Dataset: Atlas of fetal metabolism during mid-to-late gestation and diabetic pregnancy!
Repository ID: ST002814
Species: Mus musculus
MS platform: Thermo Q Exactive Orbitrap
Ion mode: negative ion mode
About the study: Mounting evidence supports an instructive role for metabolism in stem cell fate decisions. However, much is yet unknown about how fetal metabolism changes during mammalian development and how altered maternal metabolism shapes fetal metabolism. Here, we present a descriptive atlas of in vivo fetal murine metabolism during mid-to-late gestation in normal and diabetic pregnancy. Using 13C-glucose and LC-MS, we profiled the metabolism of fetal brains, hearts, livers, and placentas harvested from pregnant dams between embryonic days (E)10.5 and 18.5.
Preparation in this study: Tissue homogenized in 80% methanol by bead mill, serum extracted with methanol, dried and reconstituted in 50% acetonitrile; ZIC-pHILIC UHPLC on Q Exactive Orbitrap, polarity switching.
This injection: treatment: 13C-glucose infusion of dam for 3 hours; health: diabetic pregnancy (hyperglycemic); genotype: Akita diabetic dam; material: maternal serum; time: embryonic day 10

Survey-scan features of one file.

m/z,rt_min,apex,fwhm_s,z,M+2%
220.1176,6.31,1.7e5,23,1,-
158.1170,6.31,1.1e5,23,-,-
139.0416,6.31,9.0e4,26,-,-
138.0383,6.31,8.2e4,26,-,-
141.0152,6.31,7.8e4,23,-,-
137.0349,6.31,6.2e4,23,-,-
185.0051,6.31,4.7e4,19,-,-
327.1580,6.31,4.3e4,19,-,-
135.0698,6.31,2.7e4,26,-,-
193.0703,6.31,2.6e4,32,-,-
338.0023,6.31,2.5e4,16,-,-
201.1231,6.31,2.4e4,16,-,-
966.3444,6.31,2.2e4,26,3,-
327.0553,6.31,2.1e4,26,-,-
83.0123,6.31,2.0e4,23,-,-
262.1285,6.31,1.9e4,13,-,-
203.1025,6.31,1.7e4,16,-,-
290.0670,6.31,1.5e4,13,-,-
204.0287,6.31,1.4e4,23,-,-
869.7087,6.31,1.3e4,23,-,-
342.1177,6.37,1.9e5,23,1,10
245.1130,6.37,9.7e4,19,-,-
347.0568,6.37,7.3e4,19,-,-
195.0735,6.37,7.3e4,16,-,-
334.9901,6.37,5.6e4,32,-,-
308.9939,6.37,4.1e4,29,-,-
348.1378,6.37,2.5e4,16,-,-
967.0110,6.37,2.3e4,36,-,-
224.9978,6.37,2.2e4,19,-,-
384.1794,6.37,2.2e4,13,-,-
304.1001,6.37,2.0e4,19,-,-
276.0535,6.37,1.7e4,19,-,-
135.0326,6.37,1.6e4,23,-,-
142.0856,6.37,1.3e4,16,-,-
231.0859,6.37,1.2e4,16,-,-
137.0228,6.37,1.1e4,36,-,-
172.0963,6.37,1.1e4,16,-,-
163.0232,6.42,2.2e5,38,1,-
287.0509,6.42,1.4e5,23,1,-
193.0339,6.42,7.6e4,26,-,-
246.0044,6.42,7.0e4,19,-,-
184.9664,6.42,5.3e4,52,-,-
103.0020,6.42,5.1e4,39,-,-
341.1198,6.42,3.5e4,13,-,-
175.0597,6.42,3.4e4,26,-,-
135.0107,6.42,3.1e4,23,-,-
74.9922,6.42,2.9e4,80,-,-
294.1180,6.42,2.4e4,16,-,-
234.0045,6.42,2.3e4,16,-,-
359.0969,6.42,2.1e4,13,-,-
315.0918,6.42,1.9e4,13,-,-
257.0743,6.42,1.8e4,13,-,-
333.9937,6.42,1.7e4,19,-,-
192.0865,6.42,1.6e4,13,-,-
238.0060,6.42,1.4e4,16,-,-
345.1277,6.42,1.1e4,13,-,-
173.0806,6.48,5.8e4,23,-,-
90.9697,6.48,5.5e4,108,-,-
251.0023,6.48,4.4e4,13,-,-
340.9845,6.48,3.4e4,16,-,-
207.0496,6.48,2.5e4,23,-,-
140.9639,6.48,2.2e4,51,-,-
273.0154,6.48,2.1e4,16,-,-
427.0312,6.48,1.8e4,23,-,-
159.0282,6.48,1.5e4,19,-,-
197.0206,6.53,2.5e5,23,-,-
303.0569,6.53,2.3e5,19,1,-
189.0016,6.53,2.1e5,16,-,-
228.0863,6.53,9.5e4,32,-,-
333.0673,6.53,8.9e4,16,-,-
191.0546,6.53,8.6e4,26,-,-
378.1071,6.53,7.9e4,16,-,-
272.0532,6.53,6.5e4,22,-,-
361.0621,6.53,5.5e4,16,-,-
331.0518,6.53,5.3e4,13,-,-
211.0000,6.53,4.0e4,16,-,-
453.0523,6.53,3.8e4,41,-,-
347.0828,6.53,3.2e4,16,-,-
123.9004,6.53,2.2e4,79,-,-
328.9238,6.53,1.6e4,42,-,-
134.9593,6.53,1.6e4,55,-,-
88.0024,6.53,1.3e4,36,-,-
357.0298,6.58,1.2e5,13,-,-
359.0464,6.58,1.0e5,23,-,-
289.9941,6.58,5.0e4,25,-,-
246.9595,6.58,4.9e4,16,-,-
316.0024,6.58,4.7e4,13,-,-
318.0002,6.58,4.7e4,16,-,-
332.1237,6.58,3.7e4,13,-,-
326.0901,6.58,3.4e4,16,-,-
377.0568,6.58,3.1e4,16,-,-
184.9513,6.58,2.8e4,55,-,-
310.0095,6.58,1.8e4,55,-,-
142.9156,6.64,4.0e5,19,-,-
140.9176,6.64,3.9e5,19,-,-
214.7817,6.64,3.8e5,13,-,-
216.7792,6.64,3.4e5,13,-,-
270.9448,6.64,2.4e5,16,-,-
272.9428,6.64,2.2e5,16,-,-
224.9783,6.64,2.2e5,13,-,-
